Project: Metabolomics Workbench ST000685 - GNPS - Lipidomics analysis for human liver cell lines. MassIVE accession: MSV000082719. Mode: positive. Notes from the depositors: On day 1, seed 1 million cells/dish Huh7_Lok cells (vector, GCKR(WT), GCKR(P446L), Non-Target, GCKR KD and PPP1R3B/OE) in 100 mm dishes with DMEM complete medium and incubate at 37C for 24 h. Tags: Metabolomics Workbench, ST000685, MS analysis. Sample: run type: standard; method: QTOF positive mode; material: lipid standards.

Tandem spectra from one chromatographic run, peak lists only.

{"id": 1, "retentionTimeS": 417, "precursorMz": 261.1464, "Mz": [98.975, 99.979, 116.986, 140.001, 141.004, 141.039, 158.994, 159.033, 160.000, 160.036, 177.045, 178.042, 201.067, 219.083], "intensity": [100.0, 38.4, 10.1, 27.4, 26.8, 6.3, 11.8, 18.9, 11.9, 24.5, 6.2, 5.9, 10.4, 6.5]}

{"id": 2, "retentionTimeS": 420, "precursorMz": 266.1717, "Mz": [59.052, 121.028, 122.032, 149.022, 150.025, 192.071, 205.089, 206.090, 249.189, 266.171], "intensity": [2.3, 6.9, 4.6, 88.4, 100.0, 2.2, 4.4, 8.5, 2.5, 55.5]}

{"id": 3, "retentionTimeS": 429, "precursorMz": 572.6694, "Mz": [89.059, 355.282, 383.313, 411.348, 425.317], "intensity": [2.7, 9.1, 100.0, 61.6, 17.9]}

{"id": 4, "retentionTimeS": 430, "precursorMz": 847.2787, "Mz": [264.269, 334.244, 542.460, 547.500, 553.498, 554.460, 562.504, 563.004, 571.510, 572.011, 572.471, 629.528, 844.544, 847.273], "intensity": [1.4, 0.8, 1.0, 0.9, 0.9, 0.7, 3.3, 0.8, 28.7, 10.4, 0.9, 0.8, 0.6, 100.0]}

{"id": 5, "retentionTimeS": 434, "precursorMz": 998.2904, "Mz": [223.063, 266.999, 281.051, 297.082, 299.061, 341.018, 355.069, 371.101, 429.088, 445.120, 503.107, 519.139, 963.252, 998.288], "intensity": [1.3, 1.6, 5.1, 1.5, 1.4, 5.5, 19.2, 21.6, 15.3, 13.3, 7.7, 2.8, 10.9, 100.0]}

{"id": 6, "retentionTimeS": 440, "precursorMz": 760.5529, "Mz": [184.073, 445.205, 492.343, 579.534, 580.537, 603.904, 628.267, 671.311, 715.457, 717.465, 739.024, 758.108, 758.497, 760.549], "intensity": [3.5, 4.7, 17.1, 38.9, 9.1, 4.8, 8.0, 8.0, 5.5, 5.3, 5.8, 3.4, 5.8, 100.0]}

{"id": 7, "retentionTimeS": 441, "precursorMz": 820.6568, "Mz": [184.073, 760.502, 762.598, 820.651], "intensity": [14.7, 15.5, 100.0, 21.2]}

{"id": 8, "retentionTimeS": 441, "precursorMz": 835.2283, "Mz": [281.052, 282.047, 341.017, 355.070, 356.070, 371.100, 372.101, 429.086, 430.089, 445.118, 446.119, 715.454, 762.613, 835.220], "intensity": [4.7, 5.5, 5.1, 22.7, 13.7, 18.0, 15.5, 7.3, 6.3, 8.9, 10.0, 5.2, 2.9, 100.0]}

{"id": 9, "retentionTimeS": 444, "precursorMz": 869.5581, "Mz": [579.533, 601.515, 725.508, 784.582, 869.561], "intensity": [1.8, 5.3, 11.8, 68.8, 100.0]}

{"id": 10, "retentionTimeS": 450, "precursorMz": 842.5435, "Mz": [146.981, 579.534, 601.515, 725.509, 784.581, 842.540], "intensity": [1.2, 2.2, 4.8, 11.4, 49.8, 100.0]}

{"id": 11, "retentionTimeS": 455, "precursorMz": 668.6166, "Mz": [283.264, 309.048, 311.294, 440.205, 495.276, 496.270, 552.327, 552.338, 591.374, 607.392, 608.391, 666.436, 668.618], "intensity": [14.1, 0.6, 14.8, 0.7, 0.6, 1.1, 1.0, 1.8, 2.4, 1.9, 10.1, 0.9, 100.0]}

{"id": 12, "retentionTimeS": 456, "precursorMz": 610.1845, "Mz": [221.084, 266.999, 281.049, 283.262, 311.259, 313.274, 339.289, 355.069, 400.988, 415.038, 489.057, 575.503, 593.514, 610.185], "intensity": [9.6, 7.5, 9.9, 6.2, 5.6, 3.7, 4.4, 41.9, 7.6, 7.4, 3.5, 15.3, 3.8, 100.0]}

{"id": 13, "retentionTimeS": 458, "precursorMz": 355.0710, "Mz": [73.047, 167.086, 234.900, 250.969, 266.992, 267.002, 268.974, 294.922, 295.188, 295.223, 338.343, 355.072], "intensity": [20.8, 15.0, 10.7, 7.4, 7.6, 13.3, 3.8, 29.9, 4.0, 16.0, 8.5, 100.0]}

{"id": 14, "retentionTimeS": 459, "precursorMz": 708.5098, "Mz": [309.277, 311.292, 439.207, 495.266, 551.331, 593.547, 607.389, 663.454, 690.595, 708.511], "intensity": [1.6, 1.7, 3.5, 15.3, 18.7, 1.1, 27.8, 52.2, 1.4, 100.0]}

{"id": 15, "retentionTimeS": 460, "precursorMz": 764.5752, "Mz": [102.128, 184.073, 185.075, 186.077, 327.288, 495.274, 551.331, 579.536, 663.453], "intensity": [17.0, 52.9, 12.5, 6.4, 2.4, 2.6, 2.8, 100.0, 4.7]}

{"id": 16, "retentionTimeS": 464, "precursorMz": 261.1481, "Mz": [98.976, 99.979, 140.000, 141.004, 158.012, 158.994, 159.031, 159.998, 160.034, 177.042, 201.062, 220.057, 242.976, 243.147], "intensity": [100.0, 27.1, 28.6, 17.2, 9.7, 10.7, 14.9, 11.6, 14.4, 8.0, 5.5, 5.7, 7.5, 6.0]}

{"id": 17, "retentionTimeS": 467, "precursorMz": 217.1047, "Mz": [98.976, 111.042, 129.060, 129.072, 155.068, 157.015, 157.082, 173.079, 217.106], "intensity": [12.8, 4.3, 6.2, 1.5, 5.1, 7.7, 6.8, 1.8, 100.0]}

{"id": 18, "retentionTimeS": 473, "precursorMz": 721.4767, "Mz": [59.063, 451.220, 579.535, 580.536, 719.161, 721.476], "intensity": [0.6, 5.1, 1.1, 14.9, 0.5, 100.0]}

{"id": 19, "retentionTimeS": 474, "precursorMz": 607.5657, "Mz": [95.085, 253.251, 281.282, 383.139, 439.204, 495.265, 551.329, 607.565], "intensity": [0.5, 0.7, 0.7, 0.6, 1.2, 3.0, 2.4, 100.0]}

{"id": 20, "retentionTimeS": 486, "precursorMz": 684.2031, "Mz": [147.065, 207.031, 221.083, 266.999, 281.051, 295.103, 341.017, 355.069, 359.027, 400.983, 415.034, 429.088, 682.002, 684.203], "intensity": [1.3, 1.8, 5.2, 2.1, 2.9, 1.4, 16.4, 13.3, 3.7, 2.2, 0.9, 28.3, 0.9, 100.0]}

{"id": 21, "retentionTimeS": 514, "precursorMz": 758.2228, "Mz": [147.064, 207.031, 221.083, 281.050, 295.102, 299.061, 326.965, 341.017, 355.069, 359.027, 415.035, 429.088, 503.106, 758.221], "intensity": [1.6, 1.3, 3.8, 16.9, 1.1, 4.1, 1.5, 7.7, 6.1, 1.7, 6.5, 10.4, 14.9, 100.0]}

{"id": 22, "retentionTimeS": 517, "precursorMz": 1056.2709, "Mz": [223.063, 266.999, 281.050, 297.082, 299.061, 341.018, 355.069, 359.026, 371.100, 429.087, 445.119, 503.109, 519.138, 1056.276], "intensity": [0.7, 1.1, 3.0, 1.1, 0.9, 3.5, 14.8, 1.1, 18.5, 9.1, 11.6, 1.6, 2.5, 100.0]}

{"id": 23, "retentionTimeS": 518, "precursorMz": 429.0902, "Mz": [149.041, 165.091, 308.924, 309.281, 310.282, 339.863, 341.018, 359.027, 368.976, 369.003, 369.121, 410.881, 411.191, 429.089], "intensity": [8.2, 10.9, 7.2, 7.7, 20.8, 7.6, 40.8, 15.1, 5.9, 5.9, 12.3, 6.2, 8.3, 100.0]}

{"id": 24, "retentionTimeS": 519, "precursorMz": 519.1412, "Mz": [73.048, 147.067, 223.067, 265.017, 281.052, 299.058, 299.073, 326.966, 341.020, 415.035, 435.338, 475.380, 503.108, 519.137], "intensity": [9.8, 18.0, 11.3, 11.1, 100.0, 16.5, 11.3, 30.7, 18.1, 38.5, 11.2, 9.1, 64.4, 95.6]}

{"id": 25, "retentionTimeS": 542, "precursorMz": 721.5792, "Mz": [347.292, 397.274, 451.220, 719.260, 721.577], "intensity": [0.8, 13.0, 1.1, 0.8, 100.0]}

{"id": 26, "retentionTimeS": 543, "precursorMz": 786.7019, "Mz": [88.112, 207.997, 397.278, 579.534, 580.531, 601.515, 603.520, 617.311, 699.492, 699.591, 727.510, 744.625, 768.913, 786.699], "intensity": [13.8, 5.2, 0.9, 5.5, 0.9, 1.7, 2.0, 1.5, 1.1, 2.4, 3.1, 1.9, 0.7, 100.0]}

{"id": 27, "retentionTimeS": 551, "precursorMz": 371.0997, "Mz": [73.048, 111.045, 129.053, 147.064, 149.041, 241.176, 259.188, 266.998, 268.266, 281.052, 285.008, 355.070, 355.213, 371.100], "intensity": [32.8, 11.6, 59.1, 22.2, 6.3, 14.2, 27.8, 87.1, 6.5, 17.5, 30.5, 100.0, 15.5, 40.7]}

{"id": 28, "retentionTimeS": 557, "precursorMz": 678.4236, "Mz": [360.351, 361.357, 362.358, 363.360, 580.538, 641.633, 642.636, 643.639, 661.651], "intensity": [3.2, 5.8, 6.6, 3.8, 2.2, 10.7, 5.5, 100.0, 3.0]}

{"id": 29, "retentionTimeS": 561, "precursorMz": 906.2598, "Mz": [207.031, 221.084, 281.051, 295.103, 299.061, 341.018, 355.070, 359.029, 415.037, 429.089, 503.107, 577.127, 889.232, 906.260], "intensity": [0.8, 3.5, 4.0, 1.5, 1.0, 4.4, 14.0, 1.1, 1.4, 20.6, 2.0, 0.7, 1.4, 100.0]}

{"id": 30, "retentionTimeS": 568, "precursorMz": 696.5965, "Mz": [311.290, 579.532, 581.540, 679.422, 694.374, 696.595], "intensity": [3.0, 2.8, 16.3, 0.9, 0.6, 100.0]}

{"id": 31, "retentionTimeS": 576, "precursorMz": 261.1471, "Mz": [98.975, 99.978, 140.001, 141.004, 158.996, 159.032, 159.908, 159.997, 160.035, 177.042, 178.042, 201.024, 201.061, 242.972], "intensity": [100.0, 27.8, 33.3, 23.2, 14.1, 25.7, 5.4, 14.6, 23.5, 4.9, 5.0, 10.5, 14.4, 6.1]}

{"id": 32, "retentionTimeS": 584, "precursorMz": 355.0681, "Mz": [165.068, 216.892, 234.902, 234.954, 250.970, 252.923, 265.077, 266.998, 285.010, 294.919, 295.194, 295.226, 336.895, 355.070], "intensity": [8.5, 8.8, 59.0, 8.1, 13.7, 10.6, 8.6, 32.5, 8.4, 38.8, 13.7, 6.8, 15.8, 100.0]}

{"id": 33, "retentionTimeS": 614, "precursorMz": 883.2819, "Mz": [578.812, 579.819, 580.825, 581.839, 601.514, 610.875, 611.871, 613.901, 801.694, 823.608, 825.695, 851.708, 865.155, 883.275], "intensity": [21.2, 24.9, 12.5, 3.2, 4.2, 15.3, 3.5, 5.0, 4.1, 3.3, 6.0, 14.1, 2.5, 100.0]}

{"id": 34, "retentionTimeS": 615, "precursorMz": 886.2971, "Mz": [580.828, 581.834, 582.838, 612.883, 613.890, 614.897, 743.450, 801.696, 826.466, 826.821, 886.298], "intensity": [3.3, 55.9, 5.4, 2.2, 20.2, 2.2, 3.9, 1.4, 1.5, 1.2, 100.0]}

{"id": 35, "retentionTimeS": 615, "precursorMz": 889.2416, "Mz": [580.816, 582.843, 600.789, 614.883, 616.912, 667.952, 744.450, 829.364, 829.662, 889.237], "intensity": [2.3, 0.6, 0.8, 1.2, 1.6, 1.6, 1.7, 1.4, 0.9, 100.0]}

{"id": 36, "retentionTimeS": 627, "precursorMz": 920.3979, "Mz": [610.872, 611.879, 612.885, 613.891, 614.895, 615.898, 616.901, 631.846, 632.854, 917.341], "intensity": [2.1, 2.2, 3.5, 34.2, 85.7, 100.0, 5.3, 2.5, 2.8, 4.7]}

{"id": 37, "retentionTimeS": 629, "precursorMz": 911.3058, "Mz": [605.838, 606.843, 607.853, 608.859, 609.864, 610.871, 611.878, 612.884, 613.889, 905.338, 905.760, 911.305], "intensity": [1.6, 13.5, 18.2, 15.5, 12.6, 10.1, 6.1, 3.4, 1.4, 0.6, 1.3, 100.0]}

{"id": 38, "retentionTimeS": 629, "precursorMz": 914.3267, "Mz": [608.861, 609.865, 610.872, 611.876, 612.883, 613.889, 614.895, 914.325], "intensity": [2.7, 25.8, 31.0, 24.0, 13.3, 4.6, 0.7, 100.0]}

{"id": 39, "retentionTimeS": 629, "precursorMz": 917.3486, "Mz": [611.879, 612.885, 613.892, 614.894, 917.345], "intensity": [6.2, 63.8, 38.8, 3.6, 100.0]}

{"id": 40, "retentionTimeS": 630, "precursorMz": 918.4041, "Mz": [612.885, 613.891, 614.896], "intensity": [11.6, 100.0, 13.3]}

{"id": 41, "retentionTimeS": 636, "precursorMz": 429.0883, "Mz": [73.048, 88.116, 147.064, 149.044, 186.129, 281.049, 300.967, 310.277, 324.987, 341.015, 346.946, 359.025, 371.160, 429.088], "intensity": [14.7, 4.9, 14.5, 7.8, 6.9, 23.2, 3.0, 5.9, 11.0, 39.2, 3.3, 15.4, 22.4, 100.0]}

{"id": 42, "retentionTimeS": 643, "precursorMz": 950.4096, "Mz": [612.886, 613.892, 614.901, 644.941, 645.948, 646.950, 947.348, 950.410], "intensity": [2.5, 20.9, 2.9, 4.3, 44.5, 4.4, 1.5, 100.0]}

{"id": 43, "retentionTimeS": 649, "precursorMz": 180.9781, "Mz": [54.988, 56.968, 98.904, 98.975, 116.985, 121.008, 121.025, 121.123, 123.081, 139.925, 139.967, 140.000, 152.062, 180.977], "intensity": [14.9, 5.4, 4.3, 100.0, 4.7, 6.0, 6.0, 10.3, 15.2, 14.5, 5.8, 23.9, 4.0, 5.8]}

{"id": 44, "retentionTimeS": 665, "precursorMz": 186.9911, "Mz": [67.065, 83.085, 88.020, 91.060, 104.993, 127.956, 145.098, 145.966, 169.965, 186.992], "intensity": [9.8, 2.7, 2.8, 5.7, 57.1, 60.2, 37.8, 5.4, 100.0, 16.4]}

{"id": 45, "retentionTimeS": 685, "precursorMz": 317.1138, "Mz": [88.111, 98.976, 174.012, 256.887, 256.927, 256.964, 256.991, 274.977, 298.895, 299.157, 299.201, 299.274, 300.259, 317.114], "intensity": [1.3, 1.5, 1.7, 1.8, 1.2, 16.7, 1.4, 5.3, 1.3, 1.1, 1.9, 1.1, 1.7, 100.0]}

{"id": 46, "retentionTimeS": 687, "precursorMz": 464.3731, "Mz": [74.097, 171.137, 207.030, 223.063, 341.019, 343.016, 359.023, 361.037, 379.177, 404.145, 429.086, 431.088, 447.112, 464.374], "intensity": [95.8, 40.1, 11.6, 25.8, 21.4, 25.3, 9.0, 6.8, 11.6, 9.6, 40.1, 36.5, 36.5, 100.0]}

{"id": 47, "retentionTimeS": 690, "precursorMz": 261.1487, "Mz": [98.975, 99.978, 140.001, 141.004, 158.994, 159.032, 159.999, 160.035, 177.041, 178.045, 200.931, 201.060, 219.062, 242.973], "intensity": [100.0, 24.4, 27.4, 19.3, 8.7, 28.0, 11.5, 21.8, 10.2, 8.2, 10.8, 11.9, 8.0, 12.7]}

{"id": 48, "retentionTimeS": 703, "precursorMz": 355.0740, "Mz": [73.047, 152.061, 165.069, 199.073, 234.912, 238.932, 252.923, 266.998, 268.977, 285.008, 294.921, 295.193, 296.889, 355.069], "intensity": [8.8, 2.8, 2.9, 3.2, 7.4, 2.8, 5.1, 30.3, 4.1, 7.0, 6.7, 12.6, 3.9, 100.0]}

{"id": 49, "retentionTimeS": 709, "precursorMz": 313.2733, "Mz": [91.054, 105.028, 121.029, 149.022, 205.085, 210.928, 226.985, 239.070, 253.216, 269.034, 271.226, 313.273], "intensity": [78.8, 2.7, 2.5, 100.0, 24.4, 9.3, 3.1, 3.9, 3.0, 3.5, 2.4, 28.2]}
